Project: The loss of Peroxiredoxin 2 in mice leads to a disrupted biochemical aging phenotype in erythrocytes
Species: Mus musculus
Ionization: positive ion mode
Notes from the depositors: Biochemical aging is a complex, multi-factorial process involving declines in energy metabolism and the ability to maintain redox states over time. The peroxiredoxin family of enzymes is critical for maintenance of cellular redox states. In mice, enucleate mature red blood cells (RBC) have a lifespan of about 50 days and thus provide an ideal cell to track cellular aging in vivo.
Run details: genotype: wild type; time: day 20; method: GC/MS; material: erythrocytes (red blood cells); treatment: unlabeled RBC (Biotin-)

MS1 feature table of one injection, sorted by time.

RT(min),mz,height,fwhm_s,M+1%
16.85,253.0,7.7e4,2,-
16.85,220.4,7.4e4,2,-
16.85,295.2,6.4e4,3,-
16.85,119.2,6.9e4,4,-
16.86,203.2,7.6e4,5,-
16.86,190.5,9.1e4,2,-
16.87,72.3,2.4e5,2,-
16.87,266.9,1.5e5,4,-
16.87,194.4,6.7e4,2,-
16.88,132.6,1.2e5,2,-
16.88,356.0,9.2e4,2,-
16.88,328.1,8.2e4,1,-
16.88,205.0,1.3e5,6,-
16.88,190.3,7.9e4,1,-
16.89,189.8,6.6e4,3,-
16.89,78.1,6.4e4,1,-
16.89,102.9,6.3e4,2,-
16.89,149.2,9.6e4,1,18
16.90,177.2,1.1e5,3,-
16.90,204.4,1.0e5,2,-
16.90,266.0,7.8e4,4,-
16.90,431.2,9.7e4,1,-
16.90,192.0,9.3e4,2,-
16.90,430.1,9.3e4,3,-
16.91,134.4,6.6e4,2,-
16.91,205.8,1.6e5,3,-
16.91,339.8,8.2e4,3,-
16.91,268.2,7.8e4,3,-
16.92,323.9,6.6e4,2,-
16.92,132.6,1.5e5,3,-
16.92,489.3,8.3e4,2,-
16.92,356.6,6.5e4,2,-
16.92,295.2,6.4e4,1,-
16.94,280.1,1.1e5,5,-
16.94,146.3,8.9e4,4,-
16.94,205.3,1.1e5,2,-
16.94,117.1,8.5e4,1,-
16.95,326.2,9.1e4,5,-
16.96,325.7,7.4e4,1,-
16.96,297.0,6.2e4,1,-
16.96,219.0,6.8e4,2,-
16.97,135.0,9.1e4,5,-
16.97,401.1,7.5e4,2,-
16.97,96.9,9.4e4,2,-
16.97,354.4,7.4e4,2,-
17.00,251.1,7.9e4,2,-
17.00,133.1,2.5e5,13,-
17.00,61.1,7.7e4,1,-
17.00,203.4,7.6e4,1,-
17.01,205.3,1.2e5,3,-
17.01,194.0,7.0e4,2,-
17.01,204.4,1.1e5,3,-
17.01,431.2,7.8e4,1,-
17.01,356.1,6.8e4,2,-
17.02,115.0,1.1e5,1,-
17.02,189.4,6.8e4,1,-
17.02,205.0,1.1e5,4,-
17.02,206.3,3.0e5,2,-
17.02,340.3,1.3e5,2,-
17.02,429.4,9.5e4,2,-
17.02,280.0,7.7e4,2,-
17.03,221.0,1.6e5,4,-
17.03,59.1,9.3e4,4,-
17.03,344.2,6.4e4,1,-
17.03,280.5,1.9e5,4,-
17.03,414.8,7.1e4,1,-
17.04,146.5,1.9e5,2,-
17.05,190.3,8.1e4,1,-
17.05,177.2,7.5e4,3,-
17.05,325.0,2.2e5,9,-
17.05,205.7,1.4e5,1,-
17.05,163.2,1.0e5,1,-
17.06,132.6,1.3e5,2,-
17.06,134.0,6.9e4,2,-
17.07,134.9,8.4e4,2,-
17.07,95.7,1.1e5,1,-
17.07,177.0,9.9e4,1,-
17.07,194.1,8.2e4,1,-
17.08,340.6,1.2e5,1,-
17.08,251.1,9.6e4,3,-
17.09,283.2,1.3e5,3,-
17.09,324.3,6.6e4,2,-
17.09,326.0,1.3e5,2,-
17.09,265.5,9.4e4,2,-
17.09,204.2,8.6e4,2,-
17.10,55.1,6.8e4,2,-
17.10,119.1,1.0e5,5,-
17.10,356.2,8.3e4,6,-
17.10,430.1,1.3e5,2,-
17.10,268.1,8.3e4,2,-
17.11,72.2,1.3e5,2,-
17.11,279.1,9.7e4,1,-
17.11,179.2,6.4e4,3,-
17.11,190.6,1.4e5,4,-
17.12,222.3,7.1e4,1,-
17.12,340.6,2.0e5,6,-
17.12,429.1,1.4e5,8,-
17.12,415.1,9.3e4,4,21
17.13,325.2,8.3e4,3,-
17.13,266.2,7.6e4,3,-
17.13,145.6,6.5e4,1,-
17.14,55.1,6.8e4,3,-
17.14,96.9,6.3e4,3,-
17.14,343.0,1.2e5,5,-
17.14,204.5,8.5e4,4,-
17.14,248.7,6.9e4,3,-
17.15,96.0,2.5e5,9,-
17.15,280.1,1.0e5,3,-
17.15,132.2,6.7e4,8,-
17.15,249.1,1.1e5,3,-
17.15,324.5,9.8e4,1,-
17.15,133.9,8.2e4,3,-
17.15,146.0,7.1e4,2,-
17.15,204.0,6.3e4,4,-
17.16,267.1,1.7e5,6,-
17.16,253.1,6.4e4,1,-
17.17,148.6,8.1e4,2,-
17.17,223.2,7.2e4,2,-
17.17,313.1,8.2e4,2,-
17.17,145.2,7.6e4,3,-
17.18,266.3,6.4e4,2,-
17.19,356.2,8.4e4,2,-
17.19,253.1,7.1e4,1,-
17.19,357.1,6.8e4,4,-
17.19,205.7,1.9e5,1,-
17.19,146.4,9.6e4,1,-
17.20,343.3,6.7e4,1,-
17.20,428.9,1.3e5,3,33
17.20,131.1,1.0e5,3,-
17.20,145.8,6.9e4,1,-
17.20,206.1,2.6e5,4,-
17.20,177.0,9.9e4,1,-
17.20,268.2,6.9e4,3,-
17.21,265.1,1.4e5,2,-
17.21,204.7,1.3e5,3,-
17.21,203.4,7.6e4,2,-
17.21,342.1,2.0e5,19,-
17.22,280.3,1.4e5,4,-
17.22,295.1,6.2e4,7,-
17.23,149.1,1.1e5,5,-
17.23,190.3,9.5e4,1,-
17.23,195.3,6.2e4,1,-
17.24,219.2,7.1e4,2,-
17.24,129.1,6.5e4,5,-
17.24,329.1,6.2e4,3,-
17.24,415.1,7.8e4,2,-
17.24,269.1,6.2e4,5,-
17.25,431.0,6.6e4,2,-
17.25,57.1,6.4e4,4,-
17.25,239.1,6.4e4,3,26
17.25,340.7,2.4e5,1,-
17.25,97.2,7.5e4,1,-
17.25,219.1,6.4e4,1,-
17.25,222.2,6.4e4,3,-
17.26,96.7,1.5e5,1,-
17.26,163.0,8.0e4,4,-
17.26,279.5,7.7e4,1,-
17.26,203.9,6.9e4,2,-
17.27,205.9,1.9e5,2,-
17.27,132.6,1.5e5,5,-
17.27,190.2,9.4e4,2,-
17.27,95.2,8.2e4,3,-
17.27,105.2,6.5e4,1,-
17.27,357.1,6.3e4,3,-
17.27,72.2,1.7e5,2,-
17.27,415.2,1.1e5,1,-
17.27,177.1,1.0e5,2,-
17.27,134.1,7.4e4,4,-
17.28,146.6,1.7e5,1,-
17.28,296.3,6.9e4,1,-
17.28,78.1,6.7e4,3,-
17.28,195.2,6.6e4,2,-
17.28,117.1,6.3e4,3,-
17.28,135.2,9.4e4,5,-
17.29,97.3,6.8e4,2,-
17.29,339.1,6.2e4,2,-
17.29,326.2,8.7e4,2,-
17.30,77.1,8.5e4,2,-
17.30,190.5,1.4e5,1,-
17.31,55.1,6.6e4,2,-
17.32,71.1,9.1e4,3,-
17.32,325.8,8.0e4,1,-
17.32,266.2,7.9e4,3,-
17.32,205.0,1.8e5,6,-
17.32,268.2,7.2e4,2,-
17.32,311.1,8.4e4,2,-
17.32,328.1,6.6e4,7,-
17.33,76.7,9.0e4,1,-
17.33,342.3,1.1e5,1,-
17.34,162.6,7.3e4,1,-
17.34,284.1,6.9e4,2,-
17.34,339.6,6.8e4,1,-
17.35,148.1,1.6e5,2,-
17.35,326.2,7.6e4,2,-
17.35,95.8,2.4e5,2,-
17.36,72.1,1.7e5,2,-
17.36,249.1,9.1e4,6,-
17.37,340.5,1.5e5,2,-
17.37,265.1,1.5e5,4,-
17.37,221.2,1.9e5,3,-
